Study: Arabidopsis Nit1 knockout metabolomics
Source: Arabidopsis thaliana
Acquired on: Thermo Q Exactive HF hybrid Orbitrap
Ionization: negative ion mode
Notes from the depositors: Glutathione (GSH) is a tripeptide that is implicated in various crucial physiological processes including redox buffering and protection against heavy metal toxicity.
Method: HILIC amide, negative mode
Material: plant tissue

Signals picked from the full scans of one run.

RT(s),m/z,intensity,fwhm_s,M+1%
1,102.948,3.3e6,3,-
1,336.859,2.8e6,2,-
1,188.933,7.8e5,3,-
1,144.942,6.3e5,3,-
1,326.830,5.5e5,2,-
1,170.870,5.1e5,6,-
1,126.880,3.9e5,5,-
1,172.867,3.3e5,6,-
1,182.896,2.8e5,5,-
1,307.856,2.7e5,2,-
1,145.941,2.5e5,5,-
2,189.931,3.1e5,4,-
3,61.987,3.6e6,1,-
6,61.987,3.8e6,4,-
7,115.920,3.3e5,3,-
10,119.946,2.8e5,2,-
10,102.948,5.1e5,4,-
11,119.946,3.0e5,2,-
13,132.867,5.0e5,3,-
15,102.948,4.0e5,12,-
17,115.920,7.0e5,7,-
20,146.965,8.2e5,18,-
20,132.867,4.8e5,5,-
20,101.933,3.1e5,3,-
22,115.920,8.6e5,5,-
23,61.987,3.5e6,2,-
25,115.920,9.5e5,3,-
25,132.867,4.1e5,12,-
26,119.946,4.3e5,5,-
28,144.923,1.2e6,3,-
31,115.920,1.2e6,6,-
31,119.946,4.5e5,13,-
32,144.923,1.3e6,4,-
34,118.923,2.6e5,8,-
36,115.920,1.4e6,7,-
38,144.923,1.4e6,5,-
39,61.987,3.5e6,2,-
39,115.920,1.3e6,2,-
39,144.923,1.4e6,2,-
40,134.894,3.1e5,9,-
40,118.923,2.7e5,9,-
42,144.923,1.8e6,3,-
42,115.920,1.6e6,9,-
42,146.965,1.1e6,24,-
42,101.933,6.1e5,4,-
42,119.946,5.7e5,11,-
42,99.925,3.4e5,27,10
42,153.868,3.3e5,27,-
42,92.927,2.7e5,11,-
42,98.938,2.6e5,23,-
42,89.023,2.5e5,3,-
43,132.867,3.8e5,7,-
44,165.020,5.5e5,2,-
44,237.017,2.9e5,2,12
44,169.015,2.5e5,2,-
45,141.020,1.8e6,2,8
45,118.004,1.4e6,3,-
45,161.010,1.1e6,3,7
45,239.032,3.7e5,3,12
45,132.867,3.4e5,3,-
46,109.998,9.8e5,2,-
46,116.024,5.5e5,3,6
46,222.042,2.5e5,3,18
47,305.943,1.1e6,2,6
47,108.985,5.3e5,2,-
47,144.019,4.2e5,3,8
47,98.948,1.4e6,2,-
47,100.945,4.6e5,2,-
47,87.002,3.9e5,1,-
47,117.020,3.0e5,2,-
48,148.952,4.8e5,2,-
48,144.923,1.5e6,5,-
48,489.278,5.2e5,2,32
48,118.015,4.9e5,2,-
49,132.019,1.9e6,1,6
49,163.947,3.3e6,2,3
49,112.985,4.8e5,2,-
49,83.990,2.5e5,2,-
50,94.003,1.8e6,1,10
51,195.920,9.0e5,3,-
51,168.020,3.3e5,2,-
51,135.001,2.7e5,3,-
51,98.955,5.0e5,2,-
51,112.985,4.6e5,2,-
51,221.905,3.4e5,3,-
52,101.933,5.7e5,9,-
52,115.920,1.5e6,4,-
53,93.008,3.5e6,1,7
53,144.923,1.7e6,14,1
53,146.965,8.6e5,7,-
53,239.060,7.3e5,3,-
53,165.040,7.2e5,4,6
53,313.079,6.1e5,2,19
53,173.926,3.2e5,46,-
53,98.938,2.7e5,12,-
53,347.007,2.7e5,2,-
54,61.987,3.7e6,3,-
54,101.933,5.7e5,3,-
54,119.946,5.0e5,6,-
54,275.950,4.0e5,2,-
55,115.920,1.4e6,2,-
55,65.013,5.4e5,2,-
55,109.998,2.9e5,2,-
55,227.892,4.2e5,2,-
55,233.155,3.4e5,2,16
55,458.103,1.1e6,2,23
55,164.029,4.0e5,2,-
55,473.283,3.4e5,2,32
56,147.030,2.9e5,2,-
56,130.040,2.3e6,2,8
56,116.024,1.1e6,2,7
56,118.040,1.1e6,2,6
56,144.056,7.6e5,2,7
56,134.894,5.9e5,2,-
56,140.024,4.9e5,2,-
56,142.040,4.7e5,2,-
56,153.868,4.2e5,14,-
56,155.865,2.7e5,36,-
56,156.056,2.7e5,3,-
57,164.046,2.1e6,2,7
57,116.927,1.9e6,39,-
57,239.129,1.4e6,2,16
57,239.060,9.1e5,2,-
57,444.106,8.0e5,2,22
57,132.867,6.6e5,11,-
57,383.190,4.7e5,2,-
57,402.164,4.1e5,2,26
57,283.265,3.9e5,2,18
57,223.028,2.6e5,2,-
57,128.034,2.4e6,7,-
57,107.024,1.6e6,2,4
57,231.932,1.6e6,4,-
57,112.985,8.5e5,11,-
57,226.996,7.0e5,3,6
57,355.159,6.3e5,2,-
57,353.910,6.1e5,2,-
57,416.075,6.0e5,2,-
57,191.019,4.8e5,24,8
57,187.941,4.8e5,3,-
57,169.833,4.5e5,38,-
57,133.013,3.9e5,6,-
57,374.133,3.3e5,2,28
57,255.233,2.9e5,2,-
57,128.959,2.7e5,26,-
57,213.879,2.6e5,6,-
58,417.063,1.8e6,2,-
58,474.080,9.0e5,2,24
58,134.894,7.7e5,2,-
58,162.838,7.7e5,8,-
58,101.933,6.1e5,3,8
58,183.102,6.1e5,2,-
58,259.816,5.0e5,55,-
58,167.836,3.6e5,35,-
58,393.278,2.9e5,2,-
58,118.923,2.8e5,14,-
58,98.938,2.7e5,4,-
58,248.922,2.4e5,52,-
58,255.822,1.6e6,55,-
58,257.819,1.5e6,55,-
58,339.200,4.5e5,3,20
58,250.054,2.7e5,2,24
58,297.244,2.7e5,2,-
59,169.040,6.7e5,2,-
59,187.051,5.7e5,2,-
59,132.056,3.5e5,2,-
59,66.008,1.9e6,2,-
59,118.040,4.8e5,3,-
59,321.211,4.6e5,2,-
60,152.028,2.1e6,2,7
60,88.969,1.4e6,2,-
60,120.056,5.0e5,2,-
60,185.017,4.8e5,2,13
60,307.195,3.7e5,2,16
60,68.013,3.2e6,2,-
60,134.035,1.0e6,4,7
60,239.093,8.1e5,2,13
60,267.124,6.3e5,2,17
60,116.024,6.0e5,3,-
60,211.024,2.6e5,2,-
61,195.102,8.9e5,2,11
61,151.112,7.5e5,2,13
61,106.040,5.6e5,2,-
61,148.051,4.3e5,3,-
61,204.066,3.2e5,2,-
61,293.180,2.9e6,2,13
61,197.808,2.1e6,55,2
61,195.810,1.6e6,56,3
61,101.933,6.1e5,4,-
61,337.206,5.0e5,2,-
61,335.954,4.8e5,2,-
61,95.024,4.7e5,2,-
61,325.185,4.7e5,6,-
61,121.028,4.6e5,5,-
61,126.930,3.5e5,2,-
61,126.877,3.3e5,2,-
61,126.898,3.2e5,2,-
61,268.943,3.0e5,2,-
61,285.933,2.7e5,2,-
62,109.040,1.8e6,3,5
62,138.019,8.4e5,2,-
